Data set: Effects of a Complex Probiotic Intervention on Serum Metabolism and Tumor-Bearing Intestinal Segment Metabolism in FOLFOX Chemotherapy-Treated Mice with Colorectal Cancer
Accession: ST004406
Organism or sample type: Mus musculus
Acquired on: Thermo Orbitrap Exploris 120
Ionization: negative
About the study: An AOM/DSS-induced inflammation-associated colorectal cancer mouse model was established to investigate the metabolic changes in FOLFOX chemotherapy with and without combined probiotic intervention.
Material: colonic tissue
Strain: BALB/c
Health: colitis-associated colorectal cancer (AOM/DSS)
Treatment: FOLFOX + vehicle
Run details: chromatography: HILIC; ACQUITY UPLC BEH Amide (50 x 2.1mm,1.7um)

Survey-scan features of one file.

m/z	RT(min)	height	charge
516.258	0.38	1.8e7	1
119.975	0.38	1.2e7	-
492.258	0.38	9.0e6	1
241.216	0.38	7.0e6	1
223.996	0.38	5.6e6	-
253.063	0.38	5.0e6	2
225.993	0.38	2.2e6	-
520.289	0.38	1.8e6	-
518.273	0.38	1.8e6	-
227.201	0.39	1.7e7	1
127.998	0.39	1.2e7	-
199.169	0.39	7.9e6	-
468.258	0.39	6.9e6	1
347.257	0.39	6.1e6	-
470.274	0.39	5.9e6	1
188.019	0.39	4.9e6	-
476.276	0.39	3.6e6	1
515.302	0.39	3.4e6	1
444.258	0.39	3.4e6	-
225.185	0.39	2.9e6	-
249.185	0.39	2.7e6	-
88.004	0.39	2.5e6	-
223.169	0.39	2.3e6	-
397.257	0.39	2.3e6	1
246.074	0.39	2.0e6	-
373.258	0.39	2.0e6	-
377.079	0.39	1.9e6	-
445.259	0.39	1.9e6	-
116.035	0.39	1.8e6	-
254.071	0.40	2.5e8	2
319.226	0.40	3.9e7	1
255.069	0.40	1.7e7	2
509.150	0.40	1.2e7	1
343.226	0.40	9.5e6	1
171.138	0.40	4.8e6	-
316.133	0.40	3.9e6	2
163.039	0.40	3.7e6	-
321.242	0.40	3.5e6	-
271.227	0.40	3.2e6	-
323.258	0.40	2.7e6	-
547.105	0.40	2.5e6	-
345.242	0.40	2.5e6	-
508.252	0.40	2.4e6	-
620.236	0.40	1.9e6	-
323.123	0.40	1.7e6	-
797.529	0.40	1.7e6	-
197.154	0.40	1.7e6	-
157.123	0.41	5.4e7	1
295.226	0.41	5.0e7	1
431.209	0.41	2.7e7	1
747.515	0.41	1.7e7	1
297.242	0.41	7.2e6	1
745.499	0.41	5.0e6	1
307.226	0.41	3.5e6	-
299.258	0.41	3.5e6	-
309.169	0.41	2.0e6	-
466.225	0.41	2.0e6	-
531.132	0.41	2.0e6	-
346.168	0.41	1.9e6	-
248.078	0.41	1.8e6	-
129.055	0.42	5.8e7	1
293.174	0.42	4.5e7	1
247.082	0.42	2.1e7	2
499.216	0.42	7.4e6	-
335.097	0.42	6.1e6	-
236.104	0.42	5.8e6	-
142.998	0.42	5.4e6	-
347.024	0.42	5.0e6	-
467.190	0.42	4.4e6	-
221.154	0.42	3.3e6	-
303.071	0.42	3.2e6	-
356.170	0.42	3.0e6	1
281.211	0.42	2.7e6	-
399.183	0.42	2.4e6	1
469.242	0.42	2.2e6	-
357.092	0.42	1.8e6	-
268.030	0.43	3.8e7	1
279.195	0.43	3.2e7	1
173.008	0.43	2.1e7	1
205.034	0.43	1.7e7	1
236.004	0.43	1.3e7	1
158.201	0.43	1.2e7	1
241.011	0.43	1.1e7	1
99.008	0.43	7.4e6	-
112.987	0.43	6.1e6	-
143.107	0.43	5.5e6	-
241.180	0.43	4.5e6	1
445.188	0.43	4.5e6	1
111.008	0.43	2.5e6	-
145.014	0.43	2.4e6	-
179.038	0.43	2.1e6	-
453.211	0.43	1.7e6	-
443.172	0.44	1.6e7	1
80.916	0.44	1.0e7	-
78.919	0.44	9.6e6	-
115.039	0.44	7.9e6	1
284.960	0.44	7.1e6	-
286.958	0.44	7.1e6	-
239.164	0.44	4.8e6	1
529.282	0.44	4.2e6	1
340.117	0.44	3.0e6	-
233.029	0.44	2.5e6	1
277.121	0.44	1.8e6	-
423.250	0.44	1.8e6	-
302.597	0.45	1.5e7	2
606.202	0.45	3.3e6	1
129.010	0.46	6.8e6	-
213.149	0.46	1.8e6	-
89.024	0.47	1.2e7	1
129.091	0.47	1.9e6	-
279.613	0.49	5.0e6	2
379.013	0.50	4.6e7	1
189.003	0.50	4.5e7	1
89.024	0.50	3.6e7	1
117.019	0.50	2.9e7	1
122.975	0.50	1.3e7	1
161.008	0.50	1.3e7	1
71.014	0.50	1.1e7	-
125.035	0.50	3.5e6	-
312.986	0.50	3.3e6	-
400.995	0.50	3.1e6	1
288.928	0.50	2.9e6	1
329.011	0.50	2.4e6	1
666.287	0.50	1.8e6	1
673.281	0.50	1.8e6	1
688.298	0.51	2.2e6	1
423.236	0.51	1.9e6	1
196.010	0.52	6.2e6	1
531.297	0.53	4.5e6	1
147.029	0.53	2.5e6	-
106.041	0.53	1.7e6	-
115.076	0.54	2.9e6	-
496.272	0.55	1.2e7	1
254.014	0.55	2.9e6	1
253.030	0.55	2.9e6	1
111.019	0.56	3.4e8	1
920.609	0.56	4.2e6	1
112.016	0.56	2.2e6	-
379.247	0.56	1.8e6	1
101.024	0.57	5.5e6	1
892.603	0.57	2.2e6	1
824.578	0.57	1.9e6	1
868.603	0.59	1.5e7	1
866.587	0.59	5.3e6	1
748.524	0.60	4.6e7	1
746.509	0.60	4.5e7	1
750.540	0.60	2.5e7	1
772.525	0.60	2.0e7	1
840.572	0.60	1.6e7	1
774.540	0.60	1.3e7	1
776.555	0.60	5.0e6	1
864.572	0.60	4.9e6	1
770.509	0.60	4.9e6	1
450.357	0.60	4.2e6	1
165.055	0.60	2.8e6	1
778.571	0.60	2.6e6	1
736.525	0.60	2.2e6	1
83.170	0.60	1.9e6	-
722.509	0.61	4.9e7	1
422.325	0.61	1.5e7	1
790.534	0.61	8.4e6	1
844.603	0.61	8.3e6	1
842.587	0.61	8.0e6	1
788.519	0.61	5.5e6	1
937.553	0.61	1.7e6	-
766.536	0.62	1.9e7	1
555.270	0.62	1.2e7	1
762.504	0.62	9.2e6	1
764.519	0.62	7.5e6	1
166.050	0.62	3.2e6	1
726.541	0.62	2.9e6	1
333.205	0.62	2.7e6	1
557.286	0.62	2.3e6	1
559.302	0.62	1.9e6	1
512.266	0.63	9.8e7	1
818.588	0.63	1.2e7	1
531.270	0.63	4.4e6	1
351.216	0.64	1.4e7	1
509.286	0.64	1.2e7	1
738.504	0.64	6.1e6	1
700.525	0.64	2.7e6	1
698.510	0.64	2.3e6	1
102.019	0.64	1.9e6	-
171.102	0.64	1.7e6	1
255.079	0.65	5.4e7	2
816.572	0.65	1.7e7	1
507.270	0.65	1.1e7	1
742.535	0.65	4.4e6	1
740.519	0.65	4.3e6	1
714.505	0.65	2.5e6	1
121.029	0.65	2.3e6	1
633.858	0.65	2.2e6	2
414.211	0.66	9.3e6	1
256.076	0.66	4.3e6	2
131.071	0.67	7.5e6	1
792.575	0.67	2.9e6	1
227.066	0.67	2.8e6	1
87.008	0.68	9.2e6	-
498.287	0.70	1.4e8	1
87.008	0.71	6.0e7	1
